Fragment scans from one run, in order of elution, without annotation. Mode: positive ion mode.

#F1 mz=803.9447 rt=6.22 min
(184.073,545)
(185.076,46)
(745.548,23)
(782.568,727)
(783.569,999)
(784.572,172)

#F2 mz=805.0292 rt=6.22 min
(125.001,44)
(146.985,30)
(184.073,999)
(185.072,76)
(186.079,54)
(621.486,168)
(622.493,62)
(745.448,81)
(745.465,52)
(745.506,108)
(759.567,55)
(781.550,42)
(782.569,458)
(783.571,736)
(784.569,594)
(784.602,136)
(785.555,178)
(785.596,215)
(786.594,299)
(802.578,42)
(802.610,42)
(805.037,84)

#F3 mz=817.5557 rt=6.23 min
(184.073,357)
(185.076,27)
(550.334,23)
(623.500,30)
(645.485,134)
(758.500,27)
(759.570,384)
(769.450,35)
(769.482,140)
(782.543,38)
(783.572,50)
(785.584,21)
(803.981,21)
(806.566,999)
(806.653,21)
(807.573,329)
(808.574,399)
(809.579,372)
(810.588,162)
(811.592,31)

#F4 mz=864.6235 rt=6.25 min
(184.073,103)
(806.569,999)
(864.623,133)

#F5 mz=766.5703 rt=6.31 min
(184.073,241)
(623.504,20)
(624.506,31)
(625.510,228)
(758.570,999)
(766.569,532)

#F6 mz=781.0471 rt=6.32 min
(146.981,32)
(184.073,925)
(185.076,157)
(186.078,64)
(575.505,56)
(576.511,32)
(597.486,179)
(598.487,104)
(621.485,22)
(721.472,216)
(722.482,120)
(758.569,520)
(759.571,877)
(760.574,999)
(761.577,640)
(762.581,132)

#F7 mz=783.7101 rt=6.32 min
(86.098,34)
(125.000,75)
(184.073,999)
(185.076,418)
(496.339,22)
(497.343,28)
(781.058,145)

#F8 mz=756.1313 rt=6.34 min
(124.993,30)
(184.073,999)
(185.078,56)
(697.469,29)

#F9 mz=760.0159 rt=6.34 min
(86.098,32)
(125.000,74)
(184.073,999)
(185.076,347)
(186.078,27)
(757.131,48)

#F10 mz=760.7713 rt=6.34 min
(86.098,30)
(125.001,58)
(184.073,999)
(185.077,549)
(186.078,303)
(758.135,106)

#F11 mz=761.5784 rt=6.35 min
(125.000,6)
(184.074,264)
(185.077,115)
(186.078,84)
(187.082,11)
(759.134,10)
(761.579,999)

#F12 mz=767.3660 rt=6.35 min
(184.074,190)
(758.568,999)
(759.573,410)

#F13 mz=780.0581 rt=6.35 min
(184.074,509)
(185.076,61)
(597.487,30)
(721.479,49)
(758.571,698)
(759.573,999)
(760.575,496)

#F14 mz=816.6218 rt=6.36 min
(184.074,155)
(758.570,999)
(808.585,32)
(816.621,154)

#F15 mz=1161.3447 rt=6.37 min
(184.073,115)
(758.569,928)
(759.574,133)
(780.554,61)
(781.554,74)
(782.568,999)
(783.574,136)
(804.547,22)
(805.562,33)
(806.569,203)
(1161.340,62)

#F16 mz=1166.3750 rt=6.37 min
(184.073,58)
(758.570,999)
(759.574,100)
(782.570,507)
(783.571,56)

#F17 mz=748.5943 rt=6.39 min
(184.073,999)
(185.077,81)
(203.184,37)
(269.228,36)
(359.258,66)
(361.273,947)
(388.261,604)
(390.276,51)
(462.292,36)
(484.276,104)
(579.519,37)
(607.510,543)
(720.552,232)
(721.561,168)

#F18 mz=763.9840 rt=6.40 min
(184.074,88)
(185.077,35)
(186.077,47)
(579.534,216)
(623.502,999)

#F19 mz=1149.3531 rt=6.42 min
(184.073,71)
(758.568,999)
(759.572,145)
(760.573,21)
(780.549,53)
(781.554,46)
(782.565,530)
(783.573,50)
(1149.337,43)

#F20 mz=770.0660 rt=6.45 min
(146.983,22)
(184.073,699)
(185.076,46)
(478.334,21)
(502.332,30)
(575.495,30)
(576.508,26)
(579.536,78)
(580.539,639)
(581.541,201)
(597.485,151)
(598.487,96)
(599.504,23)
(721.474,169)
(722.481,95)
(752.551,36)
(753.554,23)
(758.569,999)
(759.573,864)
(760.573,96)
(762.576,26)
(770.060,200)

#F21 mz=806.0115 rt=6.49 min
(184.073,725)
(185.077,49)
(623.500,43)
(747.494,43)
(747.569,50)
(758.570,55)
(759.572,57)
(760.577,27)
(783.568,21)
(784.584,794)
(785.588,999)
(786.591,351)

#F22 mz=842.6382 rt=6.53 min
(184.074,113)
(784.587,999)
(842.639,145)

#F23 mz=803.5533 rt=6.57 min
(184.072,155)
(185.078,20)
(478.334,28)
(502.334,29)
(504.350,31)
(528.345,57)
(601.513,36)
(675.447,42)
(758.568,81)
(763.456,23)
(764.444,33)
(774.024,17)
(782.563,68)
(784.579,236)
(785.564,20)
(785.603,20)
(786.568,18)
(786.602,26)
(796.560,20)
(796.597,29)
(797.576,27)
(803.559,999)

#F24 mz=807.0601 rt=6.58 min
(125.000,21)
(146.982,34)
(184.073,999)
(185.076,65)
(601.516,54)
(602.519,22)
(623.503,230)
(624.503,117)
(747.491,230)
(748.494,123)
(784.584,216)
(785.588,335)
(786.591,272)
(787.588,138)
(788.595,36)
(807.054,45)

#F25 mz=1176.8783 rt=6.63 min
(184.073,94)
(758.570,56)
(759.581,40)
(760.572,22)
(766.575,58)
(767.573,81)
(768.580,43)
(772.588,28)
(773.581,21)
(784.586,999)
(785.591,535)
(786.592,85)
(796.578,41)
(797.588,37)
(808.584,35)
(809.590,46)
(810.601,52)
(811.601,24)

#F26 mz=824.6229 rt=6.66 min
(184.073,183)
(766.575,999)
(824.615,598)

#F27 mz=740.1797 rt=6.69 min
(71.086,22)
(79.063,23)
(184.074,640)
(287.241,33)
(313.275,212)
(551.495,91)
(557.507,61)
(599.503,999)
(599.548,31)
(680.507,50)
(681.499,324)
(723.577,52)
(734.551,46)
(734.578,505)
(737.594,35)

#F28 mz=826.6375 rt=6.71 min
(184.073,123)
(768.591,999)
(826.641,151)

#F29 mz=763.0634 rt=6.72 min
(125.000,33)
(184.074,999)
(185.077,283)
(186.078,116)
(734.572,36)
(735.572,44)

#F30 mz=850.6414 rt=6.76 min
(184.072,138)
(792.589,999)
(850.634,359)

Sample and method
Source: Homo sapiens
Run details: clinical group: no significant arthralgia, stayed on therapy; time: 3 months; method: positive mode; material: serum; treatment: aromatase inhibitor therapy
Project: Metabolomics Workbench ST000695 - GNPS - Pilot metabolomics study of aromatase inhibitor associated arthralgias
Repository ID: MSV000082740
